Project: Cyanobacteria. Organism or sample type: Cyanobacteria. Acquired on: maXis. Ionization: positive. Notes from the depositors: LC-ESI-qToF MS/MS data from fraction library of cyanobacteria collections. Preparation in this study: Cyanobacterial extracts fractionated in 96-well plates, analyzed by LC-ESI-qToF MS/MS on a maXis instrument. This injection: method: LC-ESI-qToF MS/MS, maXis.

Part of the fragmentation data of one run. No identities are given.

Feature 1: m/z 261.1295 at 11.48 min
<mz>54.962 178.985 190.980 213.109 219.097 259.036 259.114 259.151 261.130</mz>
<intensity>80 59 83 69 69 78 135 68 1000</intensity>

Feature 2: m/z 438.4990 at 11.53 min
<mz>135.004 199.092 214.227 242.296 287.145 300.899 301.170 321.859 342.231 354.251 371.162 425.987 436.999 438.500</mz>
<intensity>64 50 58 66 52 47 86 50 52 54 132 45 45 1000</intensity>

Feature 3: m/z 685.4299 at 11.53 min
<mz>105.068 158.957 161.130 162.124 174.154 214.149 226.951 243.170 269.010 272.195 314.691 330.252 347.289 362.971 364.930 382.143 404.209 424.895 425.905 441.018 448.968 464.842 486.953 498.282 498.915 520.580 555.968 605.458 614.491 617.427 659.479 678.470 682.433 683.426 683.632 685.432</mz>
<intensity>70 134 85 70 89 104 324 83 85 74 87 108 66 66 76 68 68 74 81 94 83 66 66 83 68 68 76 68 85 64 66 66 66 326 74 1000</intensity>

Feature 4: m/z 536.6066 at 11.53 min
<mz>158.965 176.978 226.954 228.952 231.131 240.271 244.789 265.959 270.317 283.297 284.298 296.322 301.313 318.796 363.786 423.899 457.351 466.217 467.329 471.776 472.795 482.537 492.543 493.546 520.551 521.580 533.353 533.394 533.458 533.524 533.674 534.364 534.560 534.623 536.611</mz>
<intensity>91 60 94 62 73 75 63 77 73 82 128 73 62 68 147 73 75 55 65 53 65 70 115 58 67 65 73 63 79 44 63 85 51 91 1000</intensity>

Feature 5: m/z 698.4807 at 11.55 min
<mz>158.969 174.935 175.130 226.951 243.170 288.918 311.295 312.290 331.237 339.186 362.930 424.891 427.121 430.835 430.914 498.901 566.885 567.911 599.241 626.846 634.880 658.493 661.858 664.645 670.847 682.629 695.470 695.919 696.441 696.510 696.657 696.938 698.484</mz>
<intensity>28 21 21 303 23 50 47 30 30 24 29 23 21 25 196 49 55 26 20 21 27 21 21 23 21 21 33 21 22 22 24 21 1000</intensity>

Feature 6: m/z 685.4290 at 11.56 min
<mz>158.961 173.150 200.950 214.159 226.951 228.949 236.150 244.177 246.105 269.026 289.230 301.175 301.210 322.384 325.206 327.081 329.201 330.741 343.123 344.196 362.941 415.335 430.922 447.915 448.901 482.765 498.926 535.911 566.911 582.832 585.251 634.867 682.493 683.432 683.659 685.435</mz>
<intensity>71 71 69 80 183 68 66 95 73 69 84 71 88 77 69 106 73 79 71 68 115 71 93 66 73 71 84 79 88 68 68 69 69 292 75 1000</intensity>

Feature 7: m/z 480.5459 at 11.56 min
<mz>107.966 240.265 242.280 257.264 270.320 276.940 297.203 387.699 410.289 413.256 441.323 442.299 478.337 478.526 480.547</mz>
<intensity>73 80 76 95 88 76 86 113 78 52 90 74 76 132 1000</intensity>

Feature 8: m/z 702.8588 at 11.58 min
<mz>128.018 147.117 158.964 226.949 227.957 251.119 275.168 283.254 289.095 293.084 294.942 298.976 341.220 345.161 346.183 348.087 360.330 361.136 361.320 362.149 362.925 402.223 430.915 431.919 498.900 566.893 568.892 572.540 664.948 669.971 698.489 698.626 698.983 699.487 699.991 700.647</mz>
<intensity>92 97 409 650 75 72 77 106 131 74 113 93 83 149 74 72 72 126 83 83 259 84 950 74 443 172 88 83 72 74 185 86 1000 736 438 74</intensity>

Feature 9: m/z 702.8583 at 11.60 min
<mz>147.117 156.984 158.965 161.130 191.015 226.951 227.966 270.969 283.137 289.099 294.936 301.183 345.159 361.138 362.925 406.807 429.486 430.914 431.931 465.198 498.901 499.932 566.890 634.875 669.961 696.198 698.478 698.987 699.048 699.489 699.663 699.898 699.985 700.505 700.642</mz>
<intensity>69 83 224 81 102 945 81 72 81 126 145 69 100 143 512 84 83 1000 98 69 176 74 210 86 79 78 143 616 76 829 97 95 226 76 93</intensity>

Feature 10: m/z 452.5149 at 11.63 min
<mz>187.033 214.250 218.921 229.278 236.006 242.278 254.279 260.033 296.292 352.819 353.859 364.338 371.164 377.931 385.171 387.171 394.345 409.331 413.269 437.478 450.302 450.469 452.519</mz>
<intensity>77 78 42 45 58 45 47 58 57 43 37 51 45 43 56 33 68 43 32 42 46 42 1000</intensity>

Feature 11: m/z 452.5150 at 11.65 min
<mz>135.000 187.037 188.040 213.092 214.256 226.948 240.275 242.277 254.283 258.114 261.022 343.131 353.208 383.308 385.149 385.183 386.924 413.254 414.270 437.478 441.504 450.260 450.311 450.508 452.519</mz>
<intensity>49 164 59 48 64 43 63 44 138 51 51 52 53 61 56 40 53 47 61 48 47 65 40 75 1000</intensity>

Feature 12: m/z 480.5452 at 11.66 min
<mz>107.970 121.105 135.053 184.888 227.740 230.270 254.287 256.235 257.268 276.953 323.196 328.397 343.131 345.039 347.186 382.393 441.303 442.298 446.292 478.325 478.416 478.538 480.550</mz>
<intensity>60 94 73 86 86 63 63 86 68 66 60 63 60 69 86 60 97 61 71 61 71 58 1000</intensity>

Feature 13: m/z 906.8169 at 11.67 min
<mz>64.900 158.963 200.948 226.951 294.932 310.891 352.898 362.925 369.201 379.294 390.200 430.916 431.913 432.918 438.232 473.237 494.564 498.902 547.244 566.886 589.246 634.877 635.884 661.322 702.862 704.869 770.852 771.860 808.290 809.241 839.342 893.534 903.109 903.585 904.562 905.141</mz>
<intensity>94 300 92 1000 115 86 95 435 92 84 88 303 113 95 92 86 137 408 95 475 86 340 116 95 569 116 418 147 94 113 92 90 90 162 334 86</intensity>

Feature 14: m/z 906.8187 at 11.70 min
<mz>226.952 227.956 243.951 245.108 270.976 283.265 292.959 294.945 299.194 362.927 396.888 399.246 430.913 458.836 494.556 498.907 499.910 520.583 566.886 572.938 591.266 631.256 634.874 636.883 661.302 702.859 703.888 770.849 837.967 838.818 845.622 880.604 885.559 902.116 903.555 904.569</mz>
<intensity>1000 126 93 106 93 104 97 156 110 485 93 101 291 101 95 167 95 93 126 112 93 95 167 108 139 335 97 145 110 93 95 93 93 112 97 132</intensity>

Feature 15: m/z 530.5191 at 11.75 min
<mz>90.977 105.069 158.969 226.952 227.960 228.959 242.924 260.962 263.127 268.297 282.312 290.173 312.336 323.219 328.705 362.923 363.690 430.918 465.212 489.366 496.821 499.383 510.283 527.289 527.814 528.324 528.406 528.559 530.524</mz>
<intensity>58 79 79 329 40 85 55 69 66 66 73 67 79 84 70 59 64 96 56 61 72 59 64 53 53 47 81 43 1000</intensity>

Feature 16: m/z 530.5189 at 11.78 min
<mz>158.963 158.996 175.128 215.137 226.952 294.938 325.061 334.820 347.956 362.931 363.922 420.876 430.904 459.421 487.216 498.910 512.898 526.599 528.555 530.526</mz>
<intensity>235 78 72 95 346 74 83 93 78 66 70 74 76 109 72 64 78 74 179 1000</intensity>

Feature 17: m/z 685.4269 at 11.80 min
<mz>147.091 158.961 200.952 211.180 226.950 228.228 236.145 242.927 243.178 252.878 255.157 362.927 398.901 429.095 430.919 439.247 466.563 488.807 497.979 498.915 510.382 515.321 522.596 562.064 601.200 634.867 646.977 649.805 665.604 682.423 683.428 683.535 685.434</mz>
<intensity>11 11 11 10 25 11 12 11 13 13 10 22 11 11 13 12 11 10 12 19 11 11 14 11 11 14 10 11 11 16 27 16 1000</intensity>

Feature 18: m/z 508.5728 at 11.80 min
<mz>158.961 172.167 184.897 211.224 226.246 228.273 238.103 241.270 242.285 254.282 256.262 257.259 270.329 284.295 362.938 371.173 372.164 417.937 419.261 434.439 438.992 439.147 441.330 441.995 455.297 460.082 465.540 466.486 474.297 489.102 506.438 506.483 506.523 506.566 506.904 508.578</mz>
<intensity>32 32 33 27 32 29 38 29 32 33 128 34 32 30 47 36 28 28 31 40 31 67 33 35 31 29 32 29 32 35 32 38 52 135 30 1000</intensity>

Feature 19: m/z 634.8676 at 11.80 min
<mz>135.005 158.964 216.924 226.952 228.962 238.251 252.880 254.281 271.150 281.353 286.305 310.310 323.305 362.926 362.973 363.929 373.201 429.958 430.915 431.915 432.918 450.499 454.987 466.530 482.525 498.900 511.543 526.060 537.578 555.366 566.886 571.768 586.599 631.425 632.497 633.343</mz>
<intensity>97 515 82 1000 105 84 80 82 86 78 84 84 80 851 97 95 78 78 769 162 90 90 86 88 160 128 86 88 82 97 240 97 92 113 95 86</intensity>

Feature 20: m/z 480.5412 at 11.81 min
<mz>121.108 158.964 184.891 212.225 226.949 256.257 269.299 284.292 327.170 328.334 347.006 442.313 446.088 447.072 478.502 478.536</mz>
<intensity>342 358 383 350 300 1000 317 692 342 358 375 333 292 325 200 683</intensity>

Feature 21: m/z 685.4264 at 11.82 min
<mz>90.981 115.112 158.965 162.993 173.157 226.952 265.288 285.074 309.187 346.236 362.928 380.916 385.178 430.909 441.201 446.971 458.390 465.215 478.545 480.111 491.526 498.015 549.912 616.901 626.053 634.802 649.030 650.440 662.784 682.438 683.433 685.437</mz>
<intensity>9 9 23 9 7 36 8 8 9 7 13 7 8 15 7 7 8 11 7 8 7 7 7 7 7 7 7 7 8 8 36 1000</intensity>

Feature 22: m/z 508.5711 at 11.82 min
<mz>158.971 171.138 226.950 228.135 228.241 243.119 245.748 250.251 254.281 256.266 256.300 257.263 257.302 269.704 271.308 284.293 284.334 285.293 285.343 291.100 302.180 305.190 314.803 340.352 354.379 371.168 384.835 439.157 441.289 450.842 465.532 466.494 469.342 505.530 506.553 508.578</mz>
<intensity>25 30 56 29 20 25 20 23 25 21 23 27 39 21 22 30 26 20 21 25 23 32 20 22 21 25 20 21 21 22 21 20 22 39 50 1000</intensity>

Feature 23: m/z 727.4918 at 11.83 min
<mz>226.955 685.436 686.437 687.440 688.447</mz>
<intensity>65 1000 398 111 49</intensity>

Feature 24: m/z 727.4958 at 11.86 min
<mz>90.976 156.983 158.961 218.916 226.951 252.873 295.178 320.869 388.858 403.213 430.907 447.914 466.520 480.402 540.957 566.870 657.350 657.388 660.579 660.819 663.482 682.806 684.263 685.437 686.440 686.925 687.440 688.441 688.804 688.930 725.022 725.391 725.464 725.743 727.506</mz>
<intensity>31 37 56 34 42 35 31 40 64 44 39 36 31 34 37 32 52 36 40 33 35 31 34 1000 484 50 149 42 35 45 77 31 34 47 285</intensity>

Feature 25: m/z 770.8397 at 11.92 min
<mz>97.862 153.120 158.963 190.167 226.952 265.969 287.151 292.946 294.943 298.868 302.176 320.866 326.893 362.923 363.931 381.229 417.007 430.911 432.939 474.098 488.870 493.562 497.292 498.902 499.894 516.402 526.326 566.888 567.897 572.297 634.870 699.499 767.509 768.802 769.160 770.851</mz>
<intensity>79 59 418 68 1000 61 122 59 56 71 58 87 68 178 74 70 58 442 71 56 61 70 58 650 79 56 74 125 67 61 170 64 94 90 64 106</intensity>

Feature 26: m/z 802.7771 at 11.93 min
<mz>90.978 123.115 146.120 155.995 158.963 224.937 226.951 227.967 228.955 277.184 291.195 341.223 359.223 362.929 393.009 403.197 430.909 433.213 448.900 486.855 494.568 498.900 500.906 511.805 537.219 634.875 635.876 670.847 671.589 715.846 719.892 736.609 799.674 800.494 800.689 800.770</mz>
<intensity>59 57 88 57 189 59 1000 73 82 59 71 62 67 167 77 71 314 67 59 59 70 163 68 62 77 67 70 63 63 71 62 63 77 62 115 71</intensity>

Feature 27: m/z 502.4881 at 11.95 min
<mz>111.128 120.990 137.129 158.963 216.928 226.951 227.954 227.988 247.733 300.995 301.178 320.861 362.950 363.939 364.929 367.202 369.903 388.851 403.273 414.285 415.306 416.402 431.793 435.099 437.148 437.240 438.147 438.253 441.239 446.875 454.127 484.826 488.201 500.513 500.765 502.495</mz>
<intensity>9 11 9 22 9 61 24 11 12 9 24 18 9 12 13 12 10 13 9 9 9 9 9 9 16 21 10 10 10 10 10 10 9 40 9 1000</intensity>

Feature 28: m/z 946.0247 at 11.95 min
<mz>181.847 200.960 226.951 265.962 311.279 323.255 353.139 362.922 384.671 430.916 461.061 465.739 466.482 466.534 466.834 467.538 468.541 472.908 494.561 495.562 496.569 507.268 525.217 565.458 566.291 582.866 614.472 642.744 673.277 676.881 812.844 873.847 880.820 881.847 915.557 942.908</mz>
<intensity>56 68 343 68 60 69 53 106 52 103 54 60 52 1000 62 481 158 53 57 97 61 54 57 58 52 54 57 53 60 76 53 52 53 52 64 56</intensity>

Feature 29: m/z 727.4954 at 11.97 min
<mz>186.122 200.960 214.158 226.950 248.112 252.885 264.190 268.282 308.994 320.852 331.214 336.946 362.922 430.908 474.935 477.288 480.171 518.344 557.066 561.377 563.392 608.739 645.334 646.735 657.358 682.463 684.554 685.427 686.432 687.440 698.479 710.781 716.495 719.850 724.668 725.354</mz>
<intensity>251 192 251 1000 183 219 288 210 224 187 196 201 219 265 178 178 192 178 206 196 178 238 187 178 333 187 210 868 804 397 187 192 192 192 224 196</intensity>

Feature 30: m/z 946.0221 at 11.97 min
<mz>158.969 159.966 173.157 200.946 226.952 228.163 245.221 265.970 311.290 312.928 313.164 326.940 328.100 338.138 352.287 411.446 430.908 432.902 447.889 466.533 467.534 468.544 468.896 508.546 515.892 517.171 575.128 591.754 615.582 634.883 708.581 809.862 941.709 942.651 943.939 943.992</mz>
<intensity>47 52 44 60 199 38 38 47 44 52 40 47 37 49 48 47 115 37 43 1000 367 53 67 41 38 38 40 47 43 42 40 38 39 41 41 113</intensity>
